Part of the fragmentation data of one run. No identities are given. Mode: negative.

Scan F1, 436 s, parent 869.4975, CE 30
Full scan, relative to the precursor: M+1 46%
abundant	447.2521, 279.2335, 421.2373
less abundant	185.0221, 253.2164
low abundance	137.9051

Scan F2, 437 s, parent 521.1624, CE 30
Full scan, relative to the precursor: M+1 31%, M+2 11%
abundant	164.9048, 193.9080, 178.8845, 250.9426
less abundant	194.9152, 178.9193, 266.9359, 210.9115, 236.9260, 521.1620, 206.9163, 116.9276, 249.9336, 248.9251

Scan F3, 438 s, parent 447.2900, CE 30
abundant	279.2337
low abundance	279.3025, 185.0220, 279.2812, 279.3217, 110.9849

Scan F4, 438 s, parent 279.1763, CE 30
abundant	279.2343

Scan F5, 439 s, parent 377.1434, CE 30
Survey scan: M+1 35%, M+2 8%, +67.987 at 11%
abundant	116.9284
less abundant	100.9336
low abundance	117.5920

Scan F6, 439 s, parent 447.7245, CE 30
abundant	280.2366, 279.2333
low abundance	185.0221, 110.9850

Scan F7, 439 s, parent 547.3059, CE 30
abundant	379.2860
less abundant	193.9076, 164.9050, 178.8843, 194.9156
low abundance	167.0116, 210.9106, 347.2596, 178.9204, 250.9416, 266.9369, 249.9345, 529.1667, 110.9847

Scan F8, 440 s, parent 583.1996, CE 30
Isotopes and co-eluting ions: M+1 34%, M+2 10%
abundant	279.2331
less abundant	447.2513, 236.9268, 583.1987, 152.9960, 205.9079, 475.1568, 227.0035, 235.9203, 547.1808, 178.8844
low abundance	492.1622, 172.9563, 220.9306

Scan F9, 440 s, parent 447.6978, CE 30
abundant	279.2334
less abundant	280.2364
low abundance	185.0222

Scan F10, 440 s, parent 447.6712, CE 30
abundant	279.2333
low abundance	280.2366

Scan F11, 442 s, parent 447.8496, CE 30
abundant	280.2367
less abundant	279.2332
low abundance	185.0220, 167.0118

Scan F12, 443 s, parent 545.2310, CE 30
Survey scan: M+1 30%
abundant	279.2336
low abundance	167.0112, 447.2526, 191.9126, 162.9104, 192.9219, 377.1688, 185.0217, 176.8895

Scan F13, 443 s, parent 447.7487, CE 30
abundant	280.2366
less abundant	279.2333
low abundance	167.0113, 110.9852

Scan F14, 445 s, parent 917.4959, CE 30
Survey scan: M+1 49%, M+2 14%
abundant	447.2529
less abundant	279.2331, 917.4956

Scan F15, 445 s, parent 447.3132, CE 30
abundant	279.2334
low abundance	167.0112, 110.9850, 185.0220

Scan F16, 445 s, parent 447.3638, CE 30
abundant	279.2334
low abundance	167.0114, 110.9849, 185.0224

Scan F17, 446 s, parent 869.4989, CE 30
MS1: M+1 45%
abundant	447.2531, 421.2368
less abundant	279.2339, 185.0222, 253.2176
low abundance	167.0112

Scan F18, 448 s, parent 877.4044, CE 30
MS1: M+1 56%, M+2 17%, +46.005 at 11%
abundant	715.3740
less abundant	173.0459, 541.3198, 179.0355
low abundance	877.4062, 447.2531, 161.0229

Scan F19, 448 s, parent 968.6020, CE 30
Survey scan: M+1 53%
abundant	447.2525
less abundant	279.2340
low abundance	448.2532, 968.5967

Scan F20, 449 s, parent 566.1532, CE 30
abundant	281.2489
less abundant	506.3264
low abundance	193.9075, 530.1736, 224.0687, 249.9353, 177.9121, 194.9151, 242.0809, 441.1551, 250.9438, 284.9463

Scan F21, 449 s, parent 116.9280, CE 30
abundant	100.9251

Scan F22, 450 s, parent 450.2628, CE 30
abundant	280.2367, 282.2420
less abundant	281.2396, 279.2336, 447.2614

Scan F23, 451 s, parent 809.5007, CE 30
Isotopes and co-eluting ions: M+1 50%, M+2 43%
abundant	339.2015
less abundant	106.1080

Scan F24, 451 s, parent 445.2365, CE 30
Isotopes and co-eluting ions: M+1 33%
abundant	277.2182

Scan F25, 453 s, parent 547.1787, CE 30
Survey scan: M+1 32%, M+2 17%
abundant	379.2856, 164.9041
less abundant	193.9077, 194.9161, 547.1769, 178.9203, 178.8841, 167.0113
low abundance	511.1523, 347.2586, 204.9353, 529.1661, 154.9444, 266.9355

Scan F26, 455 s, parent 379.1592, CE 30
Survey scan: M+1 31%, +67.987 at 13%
abundant	116.9278
less abundant	100.9334

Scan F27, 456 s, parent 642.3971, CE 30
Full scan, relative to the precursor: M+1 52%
abundant	362.1555
less abundant	642.3999, 363.1623, 279.2321
low abundance	344.1480

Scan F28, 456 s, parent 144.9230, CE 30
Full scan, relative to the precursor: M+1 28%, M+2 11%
abundant	100.9333

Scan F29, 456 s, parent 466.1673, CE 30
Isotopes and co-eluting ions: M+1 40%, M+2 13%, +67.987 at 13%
abundant	377.1822, 157.9295

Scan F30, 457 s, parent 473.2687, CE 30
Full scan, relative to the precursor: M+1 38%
abundant	305.2481

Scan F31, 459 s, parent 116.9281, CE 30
abundant	100.9257

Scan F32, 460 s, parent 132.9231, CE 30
abundant	100.9330, 113.5811
less abundant	115.9218, 100.9264

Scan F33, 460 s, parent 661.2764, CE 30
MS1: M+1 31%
abundant	152.9955, 171.0061
less abundant	433.2336, 661.2857
low abundance	227.0333

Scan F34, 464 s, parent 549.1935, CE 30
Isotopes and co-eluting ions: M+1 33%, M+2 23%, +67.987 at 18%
abundant	549.1866, 164.9036, 210.9102, 193.9079, 178.8820, 194.9142

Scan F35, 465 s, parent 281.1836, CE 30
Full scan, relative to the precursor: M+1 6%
abundant	100.9341

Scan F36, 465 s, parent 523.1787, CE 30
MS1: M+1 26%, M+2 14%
abundant	193.9095, 164.9061, 523.1784, 194.9134

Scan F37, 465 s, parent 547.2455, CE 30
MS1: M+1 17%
abundant	281.2484
less abundant	379.2864, 449.2723

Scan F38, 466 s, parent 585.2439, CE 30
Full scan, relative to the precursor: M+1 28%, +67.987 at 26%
abundant	281.2478
less abundant	449.2651
low abundance	449.6877

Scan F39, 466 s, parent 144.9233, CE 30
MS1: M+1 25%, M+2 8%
abundant	100.9335

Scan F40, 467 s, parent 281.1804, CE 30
abundant	249.3326

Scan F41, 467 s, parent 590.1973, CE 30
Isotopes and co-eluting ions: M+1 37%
abundant	279.9439, 249.9348
less abundant	116.9273

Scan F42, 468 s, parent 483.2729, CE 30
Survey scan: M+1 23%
abundant	255.2335

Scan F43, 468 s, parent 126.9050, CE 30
abundant	126.9053

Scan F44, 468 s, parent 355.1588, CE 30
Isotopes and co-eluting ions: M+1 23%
abundant	116.9282
less abundant	100.9315, 168.2645
low abundance	190.9763

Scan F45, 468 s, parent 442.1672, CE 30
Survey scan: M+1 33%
abundant	353.1805, 309.1916, 340.1716
less abundant	220.0449

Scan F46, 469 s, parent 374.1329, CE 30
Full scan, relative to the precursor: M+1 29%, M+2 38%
abundant	135.9026, 118.8987, 103.9108, 119.9072, 169.9683

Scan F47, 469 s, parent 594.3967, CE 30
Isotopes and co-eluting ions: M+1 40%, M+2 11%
abundant	338.1554, 594.3970
less abundant	255.2341
low abundance	320.1452, 292.1503

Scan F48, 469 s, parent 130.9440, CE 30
abundant	100.9341

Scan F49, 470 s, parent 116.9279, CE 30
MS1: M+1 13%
abundant	100.9251

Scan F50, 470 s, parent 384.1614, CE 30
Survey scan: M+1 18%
abundant	255.2322

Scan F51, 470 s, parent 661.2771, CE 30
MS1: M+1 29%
abundant	152.9957, 171.0062, 433.2353
less abundant	661.2830, 279.2368

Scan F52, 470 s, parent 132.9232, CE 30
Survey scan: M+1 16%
abundant	100.9280

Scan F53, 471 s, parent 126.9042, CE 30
abundant	126.9042

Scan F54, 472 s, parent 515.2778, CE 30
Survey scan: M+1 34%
abundant	347.2598
less abundant	279.2346, 191.0560, 173.0473
low abundance	347.2155, 353.2505

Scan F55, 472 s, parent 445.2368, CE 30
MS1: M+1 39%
abundant	277.2178

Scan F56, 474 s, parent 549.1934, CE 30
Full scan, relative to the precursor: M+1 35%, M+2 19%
abundant	164.9039, 193.9095, 549.1920
less abundant	178.8839, 194.9172

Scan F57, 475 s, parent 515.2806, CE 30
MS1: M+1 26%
abundant	347.2592
less abundant	279.2342
low abundance	191.0562

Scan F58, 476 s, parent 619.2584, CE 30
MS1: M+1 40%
abundant	518.1971, 533.2206
less abundant	619.2545, 532.2150

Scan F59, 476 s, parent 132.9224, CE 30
abundant	100.9321, 115.9204

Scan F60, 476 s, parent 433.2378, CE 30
abundant	152.9953

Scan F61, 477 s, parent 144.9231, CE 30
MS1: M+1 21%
abundant	100.9329

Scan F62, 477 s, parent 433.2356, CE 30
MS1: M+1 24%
abundant	152.9951

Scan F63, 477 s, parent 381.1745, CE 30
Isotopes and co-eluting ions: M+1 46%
abundant	116.9284
less abundant	100.9331
low abundance	356.0624

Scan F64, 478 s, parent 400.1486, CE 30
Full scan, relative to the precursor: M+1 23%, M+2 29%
abundant	118.9001

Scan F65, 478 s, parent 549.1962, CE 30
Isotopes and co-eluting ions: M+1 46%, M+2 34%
abundant	193.9061, 194.9158

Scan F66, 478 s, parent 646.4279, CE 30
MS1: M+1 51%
abundant	364.1708, 646.4307
less abundant	281.2470

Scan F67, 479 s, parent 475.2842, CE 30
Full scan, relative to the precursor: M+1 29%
abundant	307.2653
low abundance	307.4141

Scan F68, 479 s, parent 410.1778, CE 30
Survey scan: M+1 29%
abundant	281.2474
less abundant	348.1738

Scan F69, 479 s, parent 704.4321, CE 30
abundant	412.1949, 704.4342

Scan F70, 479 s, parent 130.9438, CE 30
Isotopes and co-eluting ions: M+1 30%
abundant	100.9342

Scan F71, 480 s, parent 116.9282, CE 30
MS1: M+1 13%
abundant	100.9260

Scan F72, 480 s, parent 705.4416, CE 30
abundant	277.2177, 705.4363
less abundant	290.1916

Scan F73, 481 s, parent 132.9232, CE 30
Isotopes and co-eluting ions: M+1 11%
abundant	100.9332

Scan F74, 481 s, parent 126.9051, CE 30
abundant	126.9049

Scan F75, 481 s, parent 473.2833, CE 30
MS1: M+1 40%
abundant	473.2834
low abundance	149.0979

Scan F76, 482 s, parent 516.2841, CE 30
abundant	348.2630
less abundant	347.2601

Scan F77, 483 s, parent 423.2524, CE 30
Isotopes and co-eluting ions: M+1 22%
abundant	255.2336

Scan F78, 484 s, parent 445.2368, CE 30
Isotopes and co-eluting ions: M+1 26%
abundant	277.2182

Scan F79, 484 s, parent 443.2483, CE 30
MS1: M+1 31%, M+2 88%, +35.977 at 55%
abundant	359.1546, 427.2159

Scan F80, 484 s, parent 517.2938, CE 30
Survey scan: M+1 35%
abundant	349.2731, 281.2489
less abundant	167.0111
low abundance	449.2668

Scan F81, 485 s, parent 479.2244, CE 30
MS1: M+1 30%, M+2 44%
abundant	359.1494

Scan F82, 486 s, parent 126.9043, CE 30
abundant	126.9030

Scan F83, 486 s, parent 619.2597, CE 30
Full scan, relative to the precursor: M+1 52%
abundant	518.1957, 533.2199
less abundant	619.2576, 459.1835
low abundance	532.2155, 467.8647

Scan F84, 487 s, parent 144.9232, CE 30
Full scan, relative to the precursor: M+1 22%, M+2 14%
abundant	100.9331

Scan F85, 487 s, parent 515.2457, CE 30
abundant	347.2597
less abundant	515.2469, 279.2323
low abundance	173.0443, 497.2349, 191.0551, 353.0898, 500.2160, 347.7698

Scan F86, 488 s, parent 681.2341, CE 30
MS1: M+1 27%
abundant	537.2280, 603.2051, 581.2180, 445.2357, 559.2159
less abundant	613.2481

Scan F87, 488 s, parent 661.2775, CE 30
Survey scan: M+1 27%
abundant	171.0065, 152.9954
less abundant	661.2821

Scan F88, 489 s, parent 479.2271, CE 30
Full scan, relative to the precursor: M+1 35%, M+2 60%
abundant	479.3565

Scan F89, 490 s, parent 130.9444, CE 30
abundant	100.9331

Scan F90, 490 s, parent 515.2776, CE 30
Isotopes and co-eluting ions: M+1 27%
abundant	347.2607
less abundant	279.2274
low abundance	179.0356, 191.0568, 279.2363

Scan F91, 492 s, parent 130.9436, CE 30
abundant	100.9323

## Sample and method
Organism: Ipomoea batatas
Instrument: Shimadzu LCMS-9030
Sample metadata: extract: 80% methanol; method: reversed-phase C18, negative mode, Shimadzu LCMS-9030 qTOF; material: leaves; strain: Atacama; sample source: leaves Biological Replication; number: 3
Data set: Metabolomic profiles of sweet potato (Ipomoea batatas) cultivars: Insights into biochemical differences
